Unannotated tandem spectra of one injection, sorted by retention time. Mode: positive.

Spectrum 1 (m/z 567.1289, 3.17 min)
{"mzs": [244.043,245.046,355.075,367.075,368.078,397.086,433.107], "intensities": [74,6,11,100,13,5,5]}

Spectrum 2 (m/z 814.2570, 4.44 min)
{"mzs": [253.027,270.030,288.041,304.036,308.046,311.069,314.020,354.051,355.059,370.046,388.057,442.031,460.042,658.251], "intensities": [21,13,11,20,31,14,12,22,28,100,51,15,26,34]}

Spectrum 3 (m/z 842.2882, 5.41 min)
{"mzs": [253.027,304.036,308.046,311.069,314.020,354.051,355.059,370.046,388.057,411.073,439.189,442.031,460.041,686.283], "intensities": [16,20,27,13,11,18,21,100,62,12,13,13,21,28]}

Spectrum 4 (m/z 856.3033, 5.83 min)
{"mzs": [253.027,304.036,308.046,311.069,354.051,355.058,370.046,371.049,388.057,411.072,442.031,453.204,460.041,700.298], "intensities": [18,21,29,13,23,23,100,12,65,14,20,13,26,36]}

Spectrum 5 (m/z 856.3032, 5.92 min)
{"mzs": [304.035,308.046,311.068,314.019,354.050,355.058,370.046,388.056,398.040,411.073,429.277,442.030,460.041,700.299], "intensities": [19,33,13,13,25,20,100,71,15,15,24,15,25,34]}

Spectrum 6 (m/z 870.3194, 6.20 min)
{"mzs": [253.027,304.035,308.046,311.069,314.020,354.051,355.059,370.046,388.057,411.073,442.031,460.041,467.221,714.314], "intensities": [15,21,31,17,13,26,26,100,68,15,17,25,13,31]}

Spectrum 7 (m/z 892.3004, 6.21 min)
{"mzs": [265.080,293.019,337.010,377.041,392.029,395.051,410.039,417.273,433.268,435.283,436.287,461.262,489.203,892.302], "intensities": [20,14,32,25,13,12,18,50,64,100,17,20,62,99]}

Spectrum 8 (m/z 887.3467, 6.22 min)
{"mzs": [253.027,304.036,308.046,311.070,314.020,354.051,355.059,370.046,388.057,411.073,442.031,460.042,714.314,870.319], "intensities": [16,19,33,15,14,32,34,100,65,16,19,53,33,16]}

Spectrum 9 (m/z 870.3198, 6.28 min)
{"mzs": [253.027,304.035,308.046,311.069,314.020,354.051,355.059,370.046,388.057,411.073,442.031,460.041,467.221,714.314], "intensities": [15,21,31,18,14,24,27,100,66,14,17,26,13,32]}

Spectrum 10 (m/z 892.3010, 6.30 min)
{"mzs": [265.080,337.010,376.033,377.041,392.028,395.052,417.272,433.268,435.283,436.287,461.262,489.202,490.205,892.302], "intensities": [11,27,11,18,13,11,36,55,100,13,13,47,10,92]}

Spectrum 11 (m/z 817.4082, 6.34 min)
{"mzs": [100.076,180.066,197.092,198.076,215.103,216.106,280.264,313.285,325.103,335.087,393.275,394.278,411.286,412.288], "intensities": [28,6,19,10,100,5,18,4,4,4,56,7,94,13]}

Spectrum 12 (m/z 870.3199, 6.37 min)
{"mzs": [253.027,288.041,304.036,308.046,311.069,354.051,355.060,370.046,388.057,411.073,442.031,460.042,467.220,714.315], "intensities": [13,13,21,30,13,30,28,100,68,13,17,26,14,35]}

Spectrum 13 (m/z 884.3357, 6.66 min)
{"mzs": [253.028,288.040,304.036,308.046,311.069,354.052,355.059,370.046,388.057,411.073,442.031,460.042,481.237,728.330], "intensities": [14,12,22,28,16,21,22,100,61,18,19,28,13,30]}

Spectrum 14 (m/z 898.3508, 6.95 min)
{"mzs": [253.027,288.040,304.035,308.046,311.069,314.020,354.051,355.059,370.046,388.057,411.073,442.031,460.041,742.345], "intensities": [16,12,19,30,17,12,23,25,100,59,15,15,24,28]}

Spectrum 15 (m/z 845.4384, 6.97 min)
{"mzs": [100.076,168.066,180.066,197.092,198.076,215.103,216.106,242.248,308.295,323.306,421.306,422.310,439.317,440.320], "intensities": [25,4,6,19,12,100,5,5,17,5,57,9,82,15]}

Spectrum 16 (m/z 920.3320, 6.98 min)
{"mzs": [265.080,293.020,337.010,377.041,392.028,395.052,410.039,445.304,461.299,463.315,464.318,515.218,517.234,920.333], "intensities": [16,12,28,25,13,13,13,42,59,100,16,12,51,95]}

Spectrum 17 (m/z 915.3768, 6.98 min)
{"mzs": [288.041,304.036,308.046,311.069,314.020,354.051,355.059,370.046,388.057,411.073,442.031,460.041,742.346,898.352], "intensities": [12,15,37,17,14,32,30,100,64,17,18,52,33,14]}

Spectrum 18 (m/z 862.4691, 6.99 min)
{"mzs": [100.076,180.066,197.092,198.076,215.103,308.295,323.306,421.307,422.311,439.317,440.320], "intensities": [17,4,10,9,65,10,4,48,7,100,16]}

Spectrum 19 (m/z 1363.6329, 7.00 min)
{"mzs": [288.040,308.046,311.070,314.020,354.051,355.059,370.046,388.057,411.072,442.031,460.042,742.345,880.339,898.351], "intensities": [11,29,13,11,44,34,100,55,15,17,89,32,11,27]}

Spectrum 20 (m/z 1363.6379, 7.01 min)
{"mzs": [253.027,288.041,308.046,311.069,354.051,355.058,370.046,380.031,388.057,411.074,442.030,460.042,742.346,898.352], "intensities": [11,13,33,14,27,31,100,13,50,15,13,72,31,26]}

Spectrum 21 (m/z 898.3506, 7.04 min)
{"mzs": [253.027,288.041,304.035,308.046,311.069,314.020,354.051,355.059,370.046,388.057,411.073,442.031,460.041,742.345], "intensities": [19,14,21,32,18,14,24,28,100,65,18,16,29,30]}

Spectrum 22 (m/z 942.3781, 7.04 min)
{"mzs": [253.027,304.035,308.046,311.069,313.048,354.052,355.059,370.046,388.057,411.073,460.042,465.333,554.266,555.273], "intensities": [17,23,30,17,20,28,27,100,66,18,26,18,20,16]}

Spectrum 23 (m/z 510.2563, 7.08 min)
{"mzs": [113.060,123.080,167.980,449.204,450.209,510.257], "intensities": [3,5,23,100,12,39]}

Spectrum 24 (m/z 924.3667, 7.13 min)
{"mzs": [253.027,304.035,308.046,311.069,314.020,354.051,355.059,370.046,388.057,411.073,442.031,460.041,537.262,768.361], "intensities": [16,18,31,17,13,24,25,100,61,20,16,27,24,27]}

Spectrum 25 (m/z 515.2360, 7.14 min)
{"mzs": [198.974,216.985,299.258,423.189,515.236], "intensities": [100,6,26,12,64]}

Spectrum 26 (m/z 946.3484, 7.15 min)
{"mzs": [265.080,293.020,337.010,377.041,392.030,410.039,471.321,487.315,488.319,489.330,490.333,541.234,543.250,946.349], "intensities": [20,15,37,25,12,16,49,66,15,100,12,15,56,97]}

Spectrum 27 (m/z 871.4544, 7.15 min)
{"mzs": [100.076,180.066,197.092,198.076,215.103,216.107,325.103,334.311,335.088,349.322,447.322,448.327,465.333,466.336], "intensities": [27,5,16,12,100,4,4,15,4,6,47,7,75,12]}

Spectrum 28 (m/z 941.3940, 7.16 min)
{"mzs": [299.258,300.262,304.036,308.046,311.070,354.052,355.059,370.046,388.057,411.072,442.031,460.041,537.263,768.360], "intensities": [100,9,6,12,6,9,13,39,21,7,7,18,6,11]}

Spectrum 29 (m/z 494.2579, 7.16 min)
{"mzs": [176.992,195.003,196.006,299.258,300.262], "intensities": [4,100,7,32,13]}

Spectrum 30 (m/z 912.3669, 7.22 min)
{"mzs": [253.027,304.036,308.046,311.070,314.020,354.051,355.059,370.046,388.057,411.073,442.031,460.041,509.268,756.361], "intensities": [16,18,31,16,14,24,26,100,61,19,16,27,11,30]}

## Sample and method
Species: Herbiconiux sp. YR403
MS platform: Q Exactive
Extract: methanol-water (1:1)
Material: culture supernatant
Strain: Herbiconiux sp. YR403
Method: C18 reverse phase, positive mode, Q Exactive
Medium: R2A
Project: Populus trees 153 microbial isolates
